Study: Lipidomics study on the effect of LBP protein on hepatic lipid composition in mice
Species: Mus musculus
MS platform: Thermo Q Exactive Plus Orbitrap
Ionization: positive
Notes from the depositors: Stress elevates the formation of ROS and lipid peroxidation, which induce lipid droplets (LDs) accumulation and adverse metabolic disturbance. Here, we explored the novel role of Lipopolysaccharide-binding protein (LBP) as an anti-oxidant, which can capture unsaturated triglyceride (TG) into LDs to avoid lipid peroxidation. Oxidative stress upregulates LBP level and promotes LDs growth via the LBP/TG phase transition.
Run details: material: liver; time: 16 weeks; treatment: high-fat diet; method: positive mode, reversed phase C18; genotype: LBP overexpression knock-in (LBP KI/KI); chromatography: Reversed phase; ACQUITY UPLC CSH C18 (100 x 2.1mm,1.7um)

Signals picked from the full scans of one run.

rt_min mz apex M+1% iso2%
1.48 546.2853 9.8e5 28 -
1.48 336.2313 5.9e5 20 -
1.48 556.2828 4.2e5 36 -
1.48 290.2854 2.9e5 - -
1.48 390.3593 1.1e5 - -
1.48 350.3067 8.4e4 - -
1.50 898.7385 1.6e6 45 -
1.50 896.7226 1.4e6 - -
1.50 923.7496 7.9e5 - -
1.50 893.7032 7.5e5 64 -
1.50 921.7338 6.2e5 - -
1.50 871.7177 5.0e5 - -
1.50 346.3330 4.1e5 22 -
1.50 919.7192 4.1e5 59 -
1.50 867.6883 3.2e5 61 -
1.50 943.7198 2.6e5 - -
1.50 758.5735 2.4e5 - -
1.50 760.5886 2.1e5 - -
1.50 337.2750 2.0e5 23 -
1.50 945.7331 1.8e5 - -
1.50 847.7617 9.4e4 - -
1.50 927.7717 9.0e4 - -
1.50 906.8458 8.9e4 - -
1.50 941.7034 8.7e4 - -
1.50 636.5600 8.5e4 - -
1.50 388.2549 8.4e4 - -
1.50 930.8511 7.9e4 - -
1.50 540.3088 7.6e4 - -
1.50 468.3919 7.5e4 - -
1.50 892.6919 7.3e4 - -
1.52 518.3269 7.6e5 33 -
1.52 576.4131 1.2e5 - -
1.52 530.2670 1.1e5 - -
1.52 568.2706 8.4e4 - -
1.54 317.1162 1.3e6 17 9
1.54 302.3066 1.0e6 21 -
1.54 334.2155 6.5e5 20 -
1.54 296.2596 5.3e5 23 -
1.54 509.2901 3.3e5 32 -
1.54 492.3111 2.0e5 51 -
1.54 278.2490 1.9e5 - -
1.54 363.2911 1.6e5 - -
1.54 623.3214 1.4e5 - -
1.54 491.2792 1.2e5 - -
1.54 249.2225 1.1e5 - -
1.54 341.3176 1.0e5 - -
1.54 368.3164 8.6e4 - -
1.54 225.1131 8.2e4 - -
1.54 531.2715 8.2e4 - -
1.57 468.3108 6.5e5 25 -
1.57 280.1636 4.5e5 - -
1.57 532.3871 2.6e5 30 -
1.57 324.2183 2.4e5 - -
1.57 506.2668 2.3e5 - -
1.57 465.2633 1.6e5 - -
1.57 516.3922 1.2e5 - -
1.57 553.3167 1.0e5 - -
1.57 652.2955 7.8e4 - -
1.57 228.1061 7.5e4 - -
1.59 590.3246 2.3e6 32 9
1.59 301.1422 7.8e5 17 -
1.59 488.3607 3.9e5 30 -
1.59 205.0869 3.2e5 - -
1.59 318.2417 2.2e5 - -
1.59 650.2865 1.6e5 - -
1.59 564.2511 1.5e5 - -
1.59 385.2754 1.3e5 - -
1.59 674.2865 9.6e4 - -
1.59 258.0990 7.8e4 - -
1.61 444.3339 5.3e5 29 -
1.61 400.3073 3.4e5 - -
1.61 421.2370 2.5e5 25 -
1.61 472.3654 1.6e5 - -
1.61 490.2937 1.2e5 - -
1.61 428.3390 1.2e5 - -
1.61 658.3127 9.5e4 - -
1.61 357.3013 8.9e4 - -
1.61 214.2539 8.0e4 - -
1.61 449.2892 7.8e4 - -
1.63 532.2825 1.6e6 29 8
1.63 758.5726 3.8e5 - -
1.63 760.5875 3.2e5 - -
1.63 358.9813 2.7e5 - -
1.63 782.5725 2.6e5 - -
1.63 380.0971 2.6e5 - -
1.63 235.2068 2.3e5 - -
1.63 405.2629 1.7e5 - -
1.63 408.2892 1.5e5 - -
1.63 398.3283 1.4e5 - -
1.63 269.2486 1.2e5 - -
1.63 383.2806 1.1e5 - -
1.63 302.2338 1.0e5 - -
1.63 251.2380 9.6e4 - -
1.63 603.3913 8.7e4 - -
1.63 227.1652 8.4e4 - -
1.63 271.1551 7.9e4 - -
1.63 370.3331 7.4e4 - -
1.65 516.3088 9.9e5 27 -
1.65 448.3440 3.1e5 37 -
1.65 548.2768 2.8e5 30 -
1.65 1085.6605 1.8e5 - -
1.65 356.2806 1.7e5 - -
1.65 628.2956 1.7e5 - -
1.65 634.3124 1.5e5 - -
1.65 360.9792 1.5e5 - -
1.65 291.6481 1.3e5 - -
1.65 1109.6600 1.2e5 - -
1.65 251.9821 1.2e5 - -
1.65 243.1240 1.2e5 - -
1.65 244.0803 8.9e4 - -
1.65 279.1515 7.9e4 - -
1.65 267.1602 7.8e4 - -
1.68 316.3222 7.6e5 21 -
1.68 540.2515 2.5e5 - -
1.68 555.2950 2.4e5 - -
1.68 332.3324 1.6e5 - -
1.68 610.3123 1.4e5 - -
1.68 377.2105 1.1e5 - -
1.68 562.2333 8.2e4 - -
1.68 924.8032 7.4e4 - -
1.70 524.2774 6.2e5 24 -
1.70 573.3057 2.2e5 26 -
1.70 213.1130 1.6e5 - -
1.70 308.0922 1.2e5 - -
1.70 442.3548 1.1e5 - -
1.70 392.3153 1.0e5 - -
1.70 205.1232 9.5e4 - -
1.70 361.2361 9.4e4 - -
1.70 403.2344 8.0e4 - -
1.70 436.3442 7.8e4 - -
1.70 265.2537 7.7e4 - -
1.70 678.4826 7.4e4 - -
1.72 452.2792 3.4e5 29 -
1.72 424.3439 1.7e5 - -
1.72 546.2593 1.6e5 - -
1.72 604.2956 1.6e5 - -
1.72 410.3048 1.0e5 - -
1.72 634.4556 8.6e4 - -
1.72 626.2861 8.2e4 - -
1.72 255.1965 7.9e4 - -
1.72 330.3017 7.8e4 - -
1.74 530.2904 1.6e5 - -
1.74 308.2960 9.0e4 - -
1.77 478.2951 9.0e5 32 -
1.77 339.2908 4.9e5 26 -
1.77 280.2647 4.3e5 24 -
1.77 298.2752 4.3e5 23 -
1.77 320.2574 3.6e5 23 -
1.77 511.3057 1.9e5 - -
1.77 467.2792 1.7e5 - -
1.77 581.3113 1.4e5 - -
1.77 500.2775 1.3e5 - -
1.77 599.3223 1.3e5 - -
1.77 337.2354 1.2e5 - -
1.77 324.2910 9.7e4 - -
1.77 390.2689 9.4e4 - -
1.77 354.3381 9.1e4 - -
1.77 853.7291 9.1e4 - -
1.77 546.3993 8.4e4 - -
1.77 372.3489 7.9e4 - -
1.77 297.2073 7.7e4 - -
1.77 272.2960 7.5e4 - -
1.79 482.3265 4.0e5 30 -
1.79 485.2896 2.3e5 - -
1.79 343.3332 2.0e5 - -
1.79 608.3152 1.2e5 - -
1.79 590.4293 7.4e4 - -
1.81 584.3151 9.6e5 30 -
1.81 570.3587 6.1e5 36 8
1.81 294.2158 9.1e4 - -
1.81 883.7699 8.1e4 - -
1.84 498.2854 1.2e5 - -
1.84 592.3403 1.0e5 - -
1.86 508.3427 2.8e5 33 -
1.86 907.7766 8.3e4 - -
1.88 322.2737 8.9e4 - -
1.88 264.9619 7.3e4 - -
1.90 282.2803 5.2e5 19 -
1.90 300.2910 3.6e5 22 -
1.90 332.9492 9.0e4 - -
1.93 504.3110 2.0e5 29 -
1.93 528.3115 1.3e5 - -
1.95 374.3644 1.9e5 34 -
1.95 304.2495 8.4e4 - -
1.97 330.3380 6.3e5 21 -
1.97 260.2385 2.0e5 - -
1.97 526.4333 7.7e4 - -
1.99 477.3562 1.1e5 - -
1.99 454.2796 8.7e4 - -
2.02 610.3750 2.7e5 - -
2.02 596.3592 1.4e5 - -
2.02 210.1345 1.1e5 - -
2.02 460.3654 9.3e4 - -
2.02 366.1105 8.1e4 - -
2.04 580.2948 1.2e6 29 -
2.04 400.3435 4.0e5 - -
2.04 572.3735 2.8e5 - -
2.04 602.2822 2.7e5 - -
2.04 648.2833 2.4e5 - -
2.04 576.2824 1.6e5 - -
2.04 556.4448 1.2e5 - -
2.06 586.3122 1.1e6 29 -
2.06 515.3156 7.1e5 54 -
2.06 599.4424 2.6e5 - -
2.06 596.2672 2.5e5 - -
2.06 265.1809 2.0e5 - -
2.06 716.2703 1.8e5 - -
2.06 227.2014 1.8e5 - -
2.06 353.2700 1.8e5 - -
2.06 261.2225 1.8e5 - -
2.06 215.1289 1.5e5 - -
2.06 209.1182 1.5e5 - -
2.06 632.2593 1.5e5 - -
2.06 554.3964 1.4e5 - -
2.06 660.2550 1.2e5 - -
2.06 315.2543 1.2e5 - -
2.09 991.6771 1.4e6 58 20
2.09 1029.6327 4.9e5 57 -
2.09 616.2924 3.5e5 31 -
2.09 302.3064 2.9e5 - -
2.09 765.9915 2.9e5 89 -
2.09 654.2990 2.2e5 - -
2.09 301.5476 2.1e5 - -
2.09 595.2606 1.8e5 - -
2.09 564.3179 1.5e5 - -
2.09 530.3263 1.4e5 - -
2.09 763.4857 1.3e5 - -
2.09 281.2124 1.3e5 - -
2.09 598.2692 1.2e5 - -
2.09 540.3787 1.1e5 - -
2.09 312.2263 1.1e5 - -
2.09 309.2437 1.0e5 - -
2.09 223.1338 1.0e5 - -
2.09 490.8199 8.7e4 - -
2.11 426.3594 7.2e5 27 -
2.11 580.3633 5.4e5 24 -
2.11 478.3319 4.9e5 - -
2.11 555.3911 4.2e5 39 -
2.11 356.3535 3.3e5 - -
2.11 278.2489 3.0e5 - -
2.11 526.3068 2.1e5 - -
2.11 540.3073 1.7e5 - -
2.11 613.5627 1.5e5 - -
2.11 357.6801 1.5e5 - -
2.11 528.3239 1.2e5 - -
2.11 294.2440 1.2e5 - -
2.11 251.1653 9.7e4 - -
2.11 207.1753 8.0e4 - -
2.13 1039.6749 5.9e5 69 18
2.13 1017.6911 2.5e5 67 -
2.13 638.2743 2.4e5 - -
2.13 638.5755 2.1e5 - -
2.13 613.1864 2.0e5 - -
2.13 468.3920 2.0e5 - -
2.13 228.2330 1.9e5 - -
2.13 496.1523 1.9e5 - -
2.13 659.2528 1.8e5 - -
2.13 665.3214 1.6e5 - -
2.13 636.3896 1.5e5 - -
2.13 512.4175 1.5e5 - -
2.13 341.2334 1.3e5 - -
2.13 604.2604 1.3e5 - -
2.13 308.0923 1.2e5 - -
2.13 400.3798 1.2e5 - -
2.13 279.1965 1.2e5 - -
2.13 539.3148 1.2e5 - -
2.13 246.1819 1.1e5 - -
2.13 344.2443 1.1e5 - -
2.13 343.2494 1.0e5 - -
2.13 362.2916 1.0e5 - -
2.13 207.1389 1.0e5 - -
2.13 225.2223 9.9e4 - -
2.15 560.3138 2.2e6 29 9
2.15 594.3797 6.7e5 42 -
2.15 620.3957 1.9e5 - -
2.15 496.4204 1.8e5 - -
2.15 606.3073 1.7e5 - -
2.15 233.2273 1.3e5 - -
2.15 225.1859 1.3e5 - -
2.15 219.1754 1.3e5 - -
2.15 323.2229 9.7e4 - -
2.15 330.3017 9.5e4 - -
2.15 221.1910 9.2e4 - -
2.17 612.3277 2.4e5 - -
2.17 498.2588 2.4e5 - -
2.17 415.2135 9.4e4 - -
2.17 223.9895 8.5e4 - -
2.17 221.1183 8.2e4 - -
2.20 476.2769 7.4e5 32 -
2.20 415.3910 1.6e5 - -
2.20 267.2330 1.4e5 - -
2.20 436.2836 1.3e5 - -
2.20 348.2887 1.2e5 - -
2.22 336.3273 5.1e5 37 -
2.22 242.2852 4.6e5 17 -
2.22 267.1603 9.3e4 - -
2.22 318.3014 8.2e4 - -
2.22 340.2854 8.2e4 - -
2.22 314.2422 7.5e4 - -
2.24 376.3203 3.8e5 28 -
2.24 453.4439 1.3e5 - -
2.24 326.3065 1.2e5 - -
2.24 408.2894 1.1e5 - -
2.24 308.2961 1.1e5 - -
2.24 921.7338 1.0e5 - -
2.24 301.5433 1.0e5 - -
2.24 399.3965 9.9e4 - -
2.24 424.3652 9.2e4 - -
2.24 565.3172 7.7e4 - -
2.27 352.3224 8.1e5 22 -
2.27 374.3045 6.1e5 28 -
2.27 758.5728 3.5e5 - -
2.27 760.5879 3.3e5 - -
2.27 782.5730 2.7e5 - -
2.27 806.5730 2.6e5 - -
2.27 390.2782 2.6e5 - -
2.27 392.3149 1.8e5 - -
2.27 342.3104 1.7e5 - -
2.27 368.3539 1.6e5 - -
2.27 786.6044 1.5e5 - -
2.27 439.4281 1.1e5 - -
2.27 650.4069 8.6e4 - -
2.27 262.1793 8.1e4 - -
2.29 583.3271 2.3e6 29 6
2.29 601.3380 2.2e6 30 7
2.29 502.2931 6.7e5 28 -
2.29 254.2491 2.8e5 - -
2.29 645.3026 2.2e5 31 -
2.29 524.2752 2.1e5 27 -
2.29 899.7411 1.4e5 - -
2.29 923.7493 1.3e5 61 -
2.29 919.7192 1.1e5 - -
2.29 411.3708 1.0e5 - -
2.29 646.3949 9.9e4 - -
2.29 855.7438 9.7e4 - -
2.29 894.7081 8.4e4 - -
2.29 908.7806 8.1e4 - -
2.29 518.2662 7.8e4 - -
2.29 530.4078 7.4e4 - -
2.31 623.3204 8.0e5 32 -
2.31 548.3737 4.5e5 34 -
2.31 639.2880 1.5e5 - -
2.31 397.3807 1.2e5 - -
2.33 564.2641 8.3e4 - -
2.33 586.2455 7.9e4 - -
2.38 526.3167 5.9e5 31 -
2.38 666.4377 2.3e5 39 -
2.38 616.1803 1.5e5 38 -
2.38 654.4383 7.6e4 - -
2.40 482.3632 3.5e5 34 -
2.40 532.3397 1.3e5 - -
2.40 548.2971 8.2e4 - -
2.42 510.3583 1.4e6 28 5
2.45 660.4279 8.7e4 - -
2.45 513.3215 7.3e4 - -
2.47 438.3003 1.3e5 - -
2.49 636.4274 1.3e5 41 -
2.52 332.9495 1.1e5 - -
2.52 380.2790 7.9e4 - -
2.54 508.3792 3.2e5 31 -
2.56 263.2383 1.0e6 20 -
2.56 468.3110 1.6e5 27 -
2.56 364.2175 1.1e5 - -
2.56 559.5224 8.8e4 - -
2.59 245.2277 2.7e5 22 -
2.59 302.2468 2.0e5 - -
2.59 534.4549 7.4e4 - -
2.61 806.5741 8.0e4 - -
2.66 403.3548 1.2e5 - -
2.66 323.9331 7.3e4 - -
2.68 650.4432 8.0e5 39 9
2.73 312.3638 8.5e4 - -
2.75 358.3695 3.8e5 23 -
2.80 475.3887 8.1e4 - -
2.82 638.4061 1.5e5 - -
2.82 435.3967 8.9e4 - -
2.84 428.3756 1.3e5 - -
2.84 676.4582 1.1e5 - -
2.87 300.2909 8.7e4 - -
2.89 644.3237 2.5e5 49 -
2.89 583.4223 1.9e5 - -
2.89 666.3069 1.5e5 47 -
2.89 608.3940 1.4e5 - -
2.89 568.3399 1.3e5 - -
2.89 687.2846 9.9e4 - -
2.89 691.2780 9.6e4 - -
2.89 662.3264 9.2e4 - -
2.89 700.4577 8.3e4 - -
2.91 1069.7226 5.0e5 61 22
2.91 1047.7393 1.8e5 - -
2.91 506.3630 1.7e5 - -
2.91 604.3153 1.3e5 - -
2.91 321.3276 1.2e5 - -
2.91 646.2815 1.1e5 - -
2.91 592.3493 9.7e4 - -
2.91 201.1131 7.4e4 - -
2.93 614.3444 6.5e5 36 -
2.93 269.2273 2.2e5 - -
2.93 744.3019 2.0e5 - -
2.93 676.3147 1.9e5 - -
